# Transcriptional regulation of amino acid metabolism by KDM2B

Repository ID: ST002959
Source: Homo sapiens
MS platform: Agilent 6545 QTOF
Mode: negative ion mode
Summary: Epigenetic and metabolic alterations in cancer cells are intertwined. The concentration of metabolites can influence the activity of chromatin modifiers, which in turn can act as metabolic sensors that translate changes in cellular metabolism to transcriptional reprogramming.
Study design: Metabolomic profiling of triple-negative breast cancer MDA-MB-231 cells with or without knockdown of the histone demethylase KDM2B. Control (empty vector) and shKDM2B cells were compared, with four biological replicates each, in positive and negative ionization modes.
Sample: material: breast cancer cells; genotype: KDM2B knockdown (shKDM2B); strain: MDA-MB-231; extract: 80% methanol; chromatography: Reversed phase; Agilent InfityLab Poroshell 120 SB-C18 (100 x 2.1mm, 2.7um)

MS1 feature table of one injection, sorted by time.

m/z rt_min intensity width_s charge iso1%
633.0196 13.48 3.3e4 41 - -
503.0157 13.49 1.0e5 118 - -
485.0251 13.49 9.3e4 3 - -
396.9925 13.49 9.3e4 3 - -
293.0457 13.49 4.8e4 90 - -
269.0024 13.49 3.6e4 21 - -
355.0205 13.50 1.7e5 10 - -
325.0092 13.50 8.5e4 4 - -
289.0733 13.50 5.4e4 7 - -
180.8987 13.50 5.0e4 3 - -
310.9942 13.50 3.8e4 4 - -
161.0444 13.51 5.9e4 9 - -
195.1383 13.52 4.5e4 4 - -
213.1495 13.53 9.1e4 6 - -
299.0122 13.53 3.9e4 6 - -
467.0146 13.54 1.6e5 122 - -
325.1486 13.54 1.3e5 11 1 21
338.9886 13.54 1.0e5 17 - -
397.0110 13.54 1.0e5 4 - -
273.1711 13.54 6.6e4 5 - -
244.9850 13.54 6.0e4 28 - -
623.0558 13.54 3.8e4 26 - -
547.0207 13.55 1.4e5 87 - -
439.0018 13.55 1.1e5 150 - -
376.9851 13.55 8.6e4 6 - -
215.0416 13.55 5.5e4 64 - -
334.9939 13.56 1.1e5 48 - -
525.0565 13.56 7.1e4 13 - -
331.0001 13.57 9.4e4 5 - -
380.9983 13.57 9.3e4 5 - -
425.0050 13.57 8.5e4 84 - -
301.2023 13.57 3.5e4 5 - -
210.0766 13.57 3.4e4 3 - -
317.1976 13.58 6.2e4 5 - -
253.1449 13.58 3.7e4 6 - -
243.1603 13.59 1.3e5 5 - -
259.1916 13.59 4.9e4 5 - -
655.0617 13.59 3.6e4 20 - -
314.9885 13.60 4.2e4 7 - -
605.0245 13.60 3.8e4 32 - -
485.1928 13.62 1.7e5 5 1 34
543.0468 13.62 1.0e5 83 - -
509.0242 13.62 9.1e4 77 - -
563.0168 13.62 8.1e4 70 - -
625.0536 13.62 4.4e4 8 - -
506.0148 13.62 4.2e4 64 - -
519.0275 13.63 2.3e5 106 - -
529.0312 13.63 1.4e5 84 - -
490.9948 13.63 1.2e5 120 - -
495.0084 13.63 9.0e4 33 - -
407.0142 13.63 8.0e4 4 - -
187.0425 13.63 5.3e4 29 - -
277.1811 13.64 6.2e4 6 - -
475.0210 13.65 1.1e5 102 - -
313.1487 13.65 7.6e4 12 1 19
326.9889 13.65 7.0e4 56 - -
315.0076 13.65 4.4e4 15 - -
474.0085 13.65 3.5e4 87 - -
548.0257 13.65 3.3e4 52 - -
215.1649 13.66 2.2e5 4 1 13
355.1763 13.66 1.1e5 5 1 22
299.1869 13.66 5.9e4 7 - -
377.1586 13.66 4.7e4 3 - -
299.0145 13.66 4.3e4 32 - -
355.0204 13.67 1.3e5 27 - -
397.0110 13.67 9.9e4 8 - -
377.0039 13.67 9.0e4 6 - -
283.1916 13.67 8.4e4 6 1 25
180.8987 13.67 5.2e4 7 - -
603.0480 13.67 4.1e4 10 - -
345.1478 13.67 3.5e4 5 - -
323.0139 13.68 1.2e5 5 - -
481.0306 13.68 1.1e5 43 - -
270.1715 13.68 1.0e5 4 - -
557.0247 13.68 8.4e4 128 - -
595.0219 13.68 8.1e4 92 1 18
575.0156 13.68 5.8e4 16 - -
221.1541 13.68 4.2e4 4 - -
361.1632 13.69 3.7e4 4 - -
243.1793 13.69 3.4e4 3 - -
581.0264 13.70 5.7e4 19 - -
314.9880 13.70 3.6e4 9 - -
461.0048 13.70 8.9e4 73 - -
329.2338 13.70 4.5e4 5 - -
615.0099 13.71 5.5e4 5 - -
194.0296 13.72 5.6e4 75 - -
180.9880 13.72 5.1e4 9 - -
312.9918 13.72 4.9e4 13 - -
237.1494 13.73 1.1e5 4 1 19
361.0101 13.73 7.4e4 10 - -
243.1603 13.74 4.4e4 4 - -
591.0470 13.75 6.9e4 60 - -
244.1376 13.75 5.4e4 7 - -
394.9949 13.77 8.0e4 45 - -
355.0000 13.78 1.0e5 7 - -
401.0496 13.79 2.0e5 5 - -
513.0374 13.80 9.3e4 4 - -
407.0139 13.80 7.3e4 6 - -
400.0524 13.80 6.7e4 6 - -
161.0444 13.80 5.9e4 7 - -
287.0395 13.80 4.7e4 7 - -
442.0611 13.80 4.6e4 4 - -
267.1602 13.81 5.6e4 6 - -
329.2337 13.82 4.3e4 8 - -
313.2025 13.82 3.4e4 5 - -
579.0288 13.84 1.3e5 109 - -
493.0113 13.84 9.5e4 106 1 22
396.9920 13.84 9.1e4 19 - -
283.1916 13.85 1.2e5 11 1 16
392.9979 13.85 8.5e4 31 - -
316.9846 13.85 7.9e4 3 - -
406.9948 13.87 8.7e4 41 - -
383.0140 13.87 7.8e4 13 - -
571.0409 13.87 6.2e4 27 - -
485.0053 13.88 1.3e5 73 - -
287.1863 13.88 1.3e5 3 - -
452.9986 13.88 1.3e5 66 - -
323.0138 13.88 1.0e5 7 - -
377.0040 13.88 8.0e4 22 - -
447.0083 13.89 1.0e5 55 1 16
337.0292 13.89 6.8e4 10 - -
163.0387 13.89 5.5e4 3 - -
160.9756 13.89 4.9e4 7 - -
591.0465 13.89 4.7e4 8 - -
307.1586 13.89 4.1e4 7 - -
278.0519 13.89 3.4e4 26 - -
607.0237 13.90 4.6e4 54 - -
360.9910 13.91 1.0e5 15 - -
518.1788 13.91 8.7e4 6 1 40
180.8987 13.91 6.3e4 8 - -
295.0604 13.91 4.1e4 10 - -
256.9854 13.91 3.3e4 23 - -
349.0565 13.92 7.2e4 42 - -
645.0183 13.92 5.9e4 51 - -
631.0430 13.92 3.6e4 9 - -
613.0106 13.93 4.8e4 59 - -
659.0344 13.93 4.3e4 60 - -
505.0115 13.94 2.3e5 111 - -
381.0172 13.94 7.5e4 8 - -
301.2023 13.94 4.8e4 17 - -
313.1486 13.96 2.4e5 5 1 18
533.0418 13.96 1.4e5 100 - -
451.0025 13.96 1.2e5 7 - -
187.1331 13.96 1.2e5 5 - -
279.0535 13.96 9.0e4 231 - -
565.0505 13.98 1.3e5 37 - -
575.0549 13.98 6.9e4 22 - -
243.1601 13.98 5.2e4 8 - -
647.0147 13.98 5.0e4 12 - -
312.9917 13.98 4.8e4 26 - -
419.0141 13.98 9.8e4 6 - -
513.0181 13.98 9.0e4 3 1 21
511.0208 13.98 8.4e4 8 - -
238.9946 13.98 3.6e4 22 - -
294.9999 13.98 3.3e4 4 - -
287.2233 14.00 1.6e5 13 1 20
162.0187 14.00 1.1e5 5 - -
513.0370 14.00 9.3e4 15 - -
463.0023 14.00 7.9e4 14 - -
314.9883 14.00 5.0e4 26 - -
336.1459 14.00 4.7e4 4 - -
327.1641 14.01 1.7e5 10 - -
257.1760 14.01 8.4e4 4 - -
333.0381 14.01 5.1e4 12 - -
499.0212 14.02 1.2e5 97 - -
451.0388 14.02 1.2e5 7 - -
322.9932 14.02 1.1e5 9 - -
571.0036 14.02 4.6e4 4 - -
295.1554 14.02 6.1e4 3 - -
299.1870 14.04 1.0e5 7 1 23
164.8350 14.05 5.3e4 33 - -
401.0048 14.06 1.0e5 46 - -
495.0284 14.06 8.6e4 7 - -
269.1760 14.06 7.7e4 4 - -
161.0444 14.06 5.3e4 6 - -
350.0521 14.07 8.9e4 257 - -
593.0455 14.07 7.9e4 97 - -
361.0101 14.07 6.1e4 9 - -
251.9690 14.07 4.4e4 76 - -
677.0256 14.07 4.3e4 16 - -
182.9874 14.07 3.7e4 67 - -
553.0126 14.08 8.6e4 108 - -
613.0324 14.08 5.4e4 10 - -
641.0455 14.08 4.5e4 57 - -
278.0515 14.10 4.4e4 35 - -
303.2179 14.11 3.6e4 10 - -
537.0179 14.12 2.0e5 103 1 19
555.0073 14.12 1.5e5 88 - -
565.0120 14.12 1.3e5 4 - -
577.0313 14.12 7.4e4 10 - -
215.0416 14.12 6.5e4 197 - -
627.0268 14.12 5.7e4 74 - -
603.0085 14.12 4.9e4 24 - -
635.0143 14.13 4.5e4 15 - -
431.0140 14.14 9.5e4 55 - -
527.0144 14.14 9.2e4 95 - -
535.0225 14.14 8.6e4 78 - -
427.0018 14.14 7.8e4 61 - -
356.9800 14.14 6.9e4 5 - -
631.0437 14.14 4.4e4 5 - -
470.0967 14.14 3.6e4 3 - -
172.0307 14.14 3.3e4 36 - -
265.1419 14.15 9.8e4 4 - -
459.0089 14.15 7.5e4 13 1 19
339.2002 14.15 6.1e4 42 - -
238.9947 14.15 3.5e4 51 - -
511.0208 14.16 9.0e4 6 - -
561.0364 14.17 1.3e5 97 1 20
419.0138 14.17 1.0e5 33 - -
346.1781 14.17 7.1e4 4 - -
621.0392 14.17 4.6e4 26 - -
409.1081 14.17 4.1e4 3 - -
286.9958 14.17 3.4e4 5 - -
180.8987 14.18 6.0e4 35 - -
355.0000 14.19 1.3e5 22 - -
597.0181 14.19 1.2e5 99 - -
611.0345 14.19 1.1e5 67 - -
541.0304 14.19 8.8e4 61 - -
380.9980 14.19 6.7e4 6 - -
609.0195 14.19 6.1e4 64 - -
333.0379 14.19 5.5e4 6 - -
613.0093 14.19 5.1e4 3 - -
470.1245 14.19 5.0e4 5 - -
673.0525 14.19 4.7e4 40 - -
287.0127 14.19 3.8e4 4 - -
424.1188 14.20 2.9e5 4 1 34
451.0388 14.20 9.7e4 6 - -
263.1650 14.20 8.8e4 4 - -
365.0052 14.20 6.2e4 5 - -
388.9854 14.20 6.0e4 5 - -
162.9815 14.20 5.5e4 6 - -
649.0328 14.20 3.6e4 44 - -
285.0007 14.20 3.6e4 5 - -
697.0504 14.20 3.4e4 6 - -
481.0306 14.21 9.0e4 16 - -
507.0282 14.21 8.2e4 140 - -
360.9909 14.21 5.8e4 3 - -
551.0330 14.22 1.7e5 96 - -
523.0010 14.22 1.5e5 98 - -
549.0179 14.22 1.1e5 79 - -
545.0418 14.22 8.1e4 24 - -
571.0406 14.22 6.4e4 23 - -
160.9755 14.22 4.9e4 17 - -
479.0148 14.23 8.7e4 39 - -
285.2071 14.23 8.5e4 6 1 22
535.0022 14.23 7.5e4 13 - -
691.0429 14.23 4.2e4 26 - -
689.0249 14.23 4.0e4 38 - -
703.0421 14.23 3.8e4 15 - -
329.1970 14.24 4.4e4 7 - -
396.9913 14.24 6.2e4 19 - -
601.0303 14.26 1.7e5 68 1 21
457.0108 14.26 9.5e4 56 1 19
481.0116 14.26 9.1e4 8 - -
429.0171 14.26 7.6e4 4 - -
289.0732 14.26 7.3e4 52 - -
575.0154 14.26 6.4e4 22 - -
607.0612 14.26 5.6e4 10 - -
639.0290 14.26 3.9e4 6 - -
583.0413 14.27 1.6e5 83 - -
565.0120 14.27 1.2e5 4 - -
529.0313 14.27 1.0e5 7 1 25
384.9918 14.27 6.3e4 7 - -
365.0238 14.27 5.7e4 40 - -
459.2026 14.27 4.3e4 4 - -
301.1664 14.27 4.1e4 3 - -
709.0327 14.27 3.8e4 13 - -
268.9855 14.27 3.6e4 21 - -
569.0239 14.28 1.8e5 85 - -
567.0077 14.28 8.9e4 10 - -
525.0177 14.28 8.7e4 46 1 16
599.0155 14.28 7.9e4 75 - -
463.0015 14.28 7.5e4 44 - -
428.9984 14.28 7.4e4 8 - -
625.0533 14.28 6.3e4 58 - -
377.0041 14.28 6.0e4 13 - -
552.0366 14.28 3.3e4 70 - -
297.1166 14.29 2.3e5 6 1 14
287.2233 14.29 1.1e5 6 1 21
303.0565 14.29 7.9e4 214 - -
395.0132 14.29 6.7e4 7 - -
381.0172 14.29 5.9e4 17 - -
292.1558 14.29 4.0e4 4 - -
641.0261 14.31 4.9e4 25 - -
267.1155 14.31 4.2e4 9 - -
313.2390 14.31 3.6e4 4 - -
453.2868 14.32 1.8e5 6 1 22
677.0242 14.32 3.8e4 14 - -
201.1491 14.34 2.7e5 4 1 9
259.1916 14.34 4.6e4 6 - -
327.1641 14.35 1.5e5 17 - -
615.0484 14.35 1.1e5 56 - -
227.1648 14.35 1.0e5 5 1 13
575.0537 14.35 7.4e4 6 - -
333.0806 14.35 4.7e4 6 - -
659.0331 14.35 3.6e4 8 - -
394.0579 14.35 3.5e4 6 - -
269.0057 14.35 3.3e4 6 - -
339.1633 14.36 1.2e5 11 1 22
389.0050 14.36 6.5e4 27 - -
539.0153 14.36 6.4e4 25 - -
179.0136 14.37 1.7e5 139 - -
161.0444 14.37 5.0e4 9 - -
395.2444 14.38 1.1e5 4 1 22
540.9911 14.38 7.0e4 4 - -
301.2024 14.38 4.0e4 8 - -
458.9897 14.38 7.5e4 22 - -
428.9984 14.38 6.8e4 40 - -
384.9917 14.38 5.5e4 10 - -
256.9855 14.38 3.4e4 25 - -
173.1173 14.39 1.7e5 3 - -
547.0206 14.39 1.2e5 37 - -
511.0208 14.39 9.1e4 24 - -
573.0000 14.39 8.5e4 88 - -
613.0319 14.39 6.5e4 13 - -
565.0503 14.40 1.2e5 36 - -
372.9905 14.40 1.1e5 4 - -
463.0205 14.40 7.2e4 9 - -
361.0101 14.40 6.7e4 15 - -
395.0131 14.40 6.2e4 8 - -
631.0429 14.40 4.2e4 5 - -
641.0438 14.40 3.9e4 4 - -
313.2025 14.40 3.6e4 11 - -
405.0173 14.41 1.0e5 37 - -
581.0238 14.41 9.9e4 82 - -
521.0051 14.41 8.5e4 116 - -
541.0299 14.41 7.8e4 4 - -
392.9979 14.41 7.6e4 41 - -
283.1915 14.41 7.5e4 8 - -
357.2284 14.41 5.5e4 9 - -
621.0392 14.41 4.8e4 4 - -
308.0428 14.41 4.0e4 87 - -
585.0185 14.42 8.7e4 81 - -
517.0118 14.43 1.2e5 105 - -
488.9988 14.43 9.4e4 81 1 17
464.9989 14.43 8.5e4 18 - -
589.0319 14.43 6.8e4 115 - -
591.0285 14.43 6.2e4 71 - -
617.0259 14.43 6.1e4 67 1 26
397.0107 14.43 5.6e4 9 - -
345.0617 14.43 4.1e4 8 - -
301.0121 14.43 4.0e4 9 - -
513.0181 14.44 9.8e4 75 - -
390.2396 14.44 9.2e4 4 - -
453.2868 14.45 3.2e5 4 1 28
651.0291 14.45 9.7e4 61 - -
643.0421 14.45 8.7e4 52 - -
559.0220 14.45 8.5e4 82 1 23
543.0274 14.45 7.7e4 9 - -
329.0043 14.45 4.0e4 43 - -
239.0334 14.45 3.3e4 5 - -
535.0214 14.46 9.2e4 13 - -
241.1445 14.46 6.3e4 7 - -
301.1217 14.46 6.0e4 6 - -
394.9949 14.46 6.0e4 11 - -
331.2490 14.46 4.9e4 5 - -
229.1808 14.47 9.9e4 4 1 19
607.0207 14.47 7.0e4 17 - -
570.0271 14.47 3.3e4 78 - -
567.0077 14.48 9.4e4 60 - -
465.0180 14.48 9.4e4 11 - -
449.0052 14.48 9.2e4 38 - -
249.1499 14.48 8.2e4 4 - -
685.0527 14.48 3.3e4 7 - -
619.0215 14.49 1.5e5 68 - -
447.1347 14.49 1.3e5 5 1 23
563.0333 14.49 1.1e5 80 - -
495.0075 14.49 8.7e4 57 - -
213.1494 14.49 6.4e4 5 - -
267.0102 14.49 4.1e4 55 - -
655.0007 14.49 3.7e4 9 - -
595.0421 14.51 7.6e4 25 - -
603.0077 14.51 5.3e4 22 - -
396.9915 14.51 5.0e4 36 - -
333.0379 14.51 4.4e4 7 - -
655.0427 14.51 4.0e4 11 - -
475.0012 14.52 7.7e4 26 - -
525.0376 14.52 6.0e4 4 - -
385.0111 14.52 4.9e4 13 - -
681.0382 14.52 3.5e4 5 - -
430.9945 14.53 7.9e4 13 - -
635.0145 14.53 4.9e4 38 - -
314.9882 14.53 3.9e4 9 - -
729.0165 14.53 3.4e4 10 - -
289.0871 14.54 2.3e5 4 - -
587.0138 14.54 1.6e5 76 - -
351.1816 14.54 9.3e4 5 - -
665.0443 14.54 8.4e4 59 - -
329.1970 14.54 8.1e4 4 - -
675.0498 14.54 6.1e4 56 - -
394.2965 14.54 5.5e4 4 - -
360.9909 14.54 5.1e4 6 - -
376.9853 14.54 4.5e4 5 - -
649.0331 14.54 4.2e4 32 - -
407.0784 14.55 1.8e5 4 1 25
293.1398 14.55 7.6e4 7 - -
639.0283 14.55 4.3e4 37 - -
531.0278 14.56 1.2e5 84 - -
629.0254 14.56 9.0e4 80 - -
543.0078 14.56 7.6e4 5 - -
